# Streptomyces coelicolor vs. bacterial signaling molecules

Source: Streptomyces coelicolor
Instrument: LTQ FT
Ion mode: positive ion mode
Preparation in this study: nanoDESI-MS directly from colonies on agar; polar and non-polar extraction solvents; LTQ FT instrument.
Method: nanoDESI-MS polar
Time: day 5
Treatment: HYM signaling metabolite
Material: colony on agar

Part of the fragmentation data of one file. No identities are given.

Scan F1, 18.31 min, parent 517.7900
154.1366 12
166.0992 32
176.0603 43
181.1161 141
199.0675 55
201.0224 383
202.1924 42
219.1405 207
220.1355 10
283.1596 67
284.3260 45
300.9895 24
303.2244 11
316.0932 365
317.1526 325
318.3322 49
319.1510 913
320.2281 151
337.0851 21
338.2797 20
398.2859 34
399.1846 291
400.2531 74
401.2644 487
402.2518 85
419.3754 28
473.2323 12
482.2980 35
484.2807 1000
485.3872 177
486.3643 16
498.2340 32
499.2817 119
500.3201 130
501.3653 16

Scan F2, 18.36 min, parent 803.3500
392.3131 903
393.4091 1000
394.3969 134
395.4478 67
410.3792 245
411.3439 159
546.4985 22
661.3593 30
683.2747 33
685.2241 21
784.3097 50
785.4323 124
786.4073 29

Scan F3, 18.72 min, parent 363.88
188.0479 13
189.0416 30
203.0511 1000
211.9145 20
213.1261 35
219.0455 11
222.1602 100
223.1685 55
224.0453 11
225.0903 19
226.0806 38
238.1170 17
240.1373 13
251.1805 22
252.2686 20
267.2734 24
275.1380 13
292.2285 15
305.1003 49
319.2268 13
320.2340 35
332.3153 14
336.2216 40
345.1557 34
346.1516 97
347.2131 82
349.1580 115

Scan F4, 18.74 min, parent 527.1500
327.3636 34
342.1818 34
346.3537 121
347.1828 869
348.0909 34
365.2247 176
380.3156 138
398.3181 63
399.3636 30
403.1818 34
407.1830 120
408.3491 188
410.4546 31
411.3122 143
413.3188 86
431.0909 33
467.0904 208
480.0000 43
494.0000 35
495.9091 37
508.2370 498
509.2139 1000
510.1748 673

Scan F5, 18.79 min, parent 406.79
161.0486 101
174.0451 63
175.0844 272
216.2009 218
225.0525 110
226.0799 458
238.1490 282
239.1174 145
244.2712 180
245.2426 64
252.1028 349
253.0635 280
292.1407 220
294.0847 70
295.1931 93
306.3240 65
308.1733 99
309.2154 312
310.1636 109
320.2167 74
323.2703 67
334.3112 135
348.2383 153
351.3154 63
362.1934 106
363.2325 94
374.3104 479
375.2328 224
376.2793 86
378.3647 212
379.4656 110
388.3450 316
389.1339 419
390.2052 116
391.1264 1000
392.2898 697

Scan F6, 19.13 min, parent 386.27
202.9781 510
204.0449 112
205.0097 662
249.1363 74
253.2727 41
259.2727 37
267.9585 95
270.1196 289
287.1787 1000
288.2704 186
367.2049 730
368.2561 900
369.4030 255
370.2727 43

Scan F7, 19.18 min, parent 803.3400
392.2693 898
393.3596 1000
394.3403 154
395.3901 108
410.3105 218
411.3495 204
784.4565 92
785.5114 157
786.4296 87
789.6364 10

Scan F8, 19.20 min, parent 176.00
59.9396 424
114.0018 15
116.0115 377
116.9566 13
129.0907 15
129.9978 306
131.0471 26
132.0206 71
132.9630 29
133.9025 25
140.0382 10
147.0303 79
147.9840 79
149.0267 72
150.0318 27
157.0195 1000
157.9964 754
158.9271 490
159.8732 95
160.9554 26

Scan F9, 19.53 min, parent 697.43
379.2842 174
497.5455 31
509.3636 33
531.0909 31
532.1818 35
550.0909 36
551.6796 164
557.4125 68
576.2728 30
578.4078 66
581.9091 42
633.0909 32
634.3167 77
637.3636 34
648.3992 97
651.1334 101
652.2945 1000
653.2905 531
654.4500 237
655.4258 327
661.4058 66
669.0000 34
678.2278 303
679.3531 595
680.3015 558
681.3695 198

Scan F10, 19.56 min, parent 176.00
59.9251 405
105.9968 11
112.0610 25
113.9735 19
114.9641 20
115.9937 379
117.0401 16
119.9969 15
129.0962 17
130.0685 268
131.1294 19
132.0688 58
133.0060 18
134.0832 31
139.9526 20
143.0048 15
147.0384 96
147.9943 46
149.0787 55
150.0484 17
157.0154 1000
157.9861 764
158.8853 513
159.9485 90
160.9560 14

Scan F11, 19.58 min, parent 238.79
92.9916 56
109.9581 19
117.0083 37
119.0614 89
119.9947 39
129.9505 19
142.9622 20
145.0014 112
146.0419 74
146.9586 75
151.0823 36
161.0981 28
171.0624 303
172.0023 73
179.0471 18
182.9965 57
184.0989 30
193.1282 94
194.0976 131
195.0937 309
196.1687 50
197.1863 40
208.1028 107
209.2166 47
209.9670 724
211.0435 1000
212.0447 139
220.0081 249
221.0172 514
222.0940 244
223.1475 155
223.9504 77
225.0056 314

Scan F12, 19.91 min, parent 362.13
145.1329 22
214.0468 181
216.9129 1000
218.0169 130
221.0188 128
222.1054 113
223.2207 22
235.2259 28
243.1786 50
245.9615 79
261.1373 21
264.1818 10
271.0944 48
278.2261 28
291.1384 23
292.2273 23
294.2303 31
301.1389 23
301.9091 12
304.2762 331
305.3524 42
317.3714 65
318.1826 205
329.2727 12
332.3135 52
343.0441 536
344.2446 169
345.0666 90
346.1818 12

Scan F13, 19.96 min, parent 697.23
354.2304 79
385.2876 167
453.2727 29
454.3636 30
481.4546 30
510.2727 31
516.9508 64
534.3105 86
549.4615 125
551.3718 142
564.9091 31
568.5867 72
570.5005 64
580.3667 112
640.8182 30
651.0000 30
652.3788 1000
653.3110 626
655.5430 125
664.4064 69
666.5942 82
667.3171 65
678.3210 466
679.4387 689
680.3259 421

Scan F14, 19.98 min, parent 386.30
203.0425 312
205.0468 451
270.1954 410
271.0909 46
287.1833 1000
341.3097 332
367.2884 903
368.1849 718

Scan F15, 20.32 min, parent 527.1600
347.1321 986
362.0909 34
365.1411 573
366.0415 84
398.3233 83
399.2257 69
406.2727 34
407.2621 154
412.0909 38
413.4546 33
414.3111 89
431.2326 77
437.1376 69
453.1837 67
454.3197 109
466.0909 33
467.3636 42
484.2310 92
498.3636 47
508.2862 463
509.2692 1000
510.2646 514
511.3163 92
515.0457 71

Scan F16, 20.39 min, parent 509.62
329.0085 190
330.0880 27
347.1392 26
364.1114 17
365.0582 1000
366.1621 103
389.0877 64
390.1385 13
392.2087 162
393.2097 17
419.1254 39
420.3050 18
449.1797 20
466.3688 16
475.0956 75
476.3153 21
490.2353 39
491.1208 184
492.2228 99
493.3604 45

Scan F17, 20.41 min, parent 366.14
185.0942 57
203.0995 204
245.0884 470
274.9803 786
276.0003 91
305.0989 200
347.0807 1000
348.0937 109

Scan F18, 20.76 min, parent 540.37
339.2625 109
343.2977 468
349.1764 129
360.2878 738
377.2257 57
393.1339 59
407.4024 65
411.0491 56
412.1000 109
421.2114 299
422.0914 115
423.2727 35
424.3613 155
425.2006 220
426.2435 59
427.1818 28
439.2747 861
440.2591 378
441.2280 57
442.3584 109
449.1818 32
456.0909 35
474.7273 29
481.1818 29
495.3636 102
496.1835 137
497.2491 120
504.8182 33
506.4546 28
509.2339 432
510.3543 162
511.1764 89
521.2678 883
522.1961 853
523.3467 1000
524.0909 32

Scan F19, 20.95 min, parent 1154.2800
769.4116 47
770.3580 21
792.4541 11
853.5206 30
1008.4871 149
1009.4106 209
1010.5099 108
1011.4151 18
1034.3889 677
1035.4028 1000
1036.4260 554
1037.4982 112
1038.3580 13
1051.4526 13
1061.4707 34
1062.5521 40
1063.3776 28
1095.4893 34
1096.4819 31
1115.5437 105
1116.4452 191
1117.5284 120
1118.4976 51
1134.3378 32
1135.3121 135
1136.3973 174
1137.4098 40
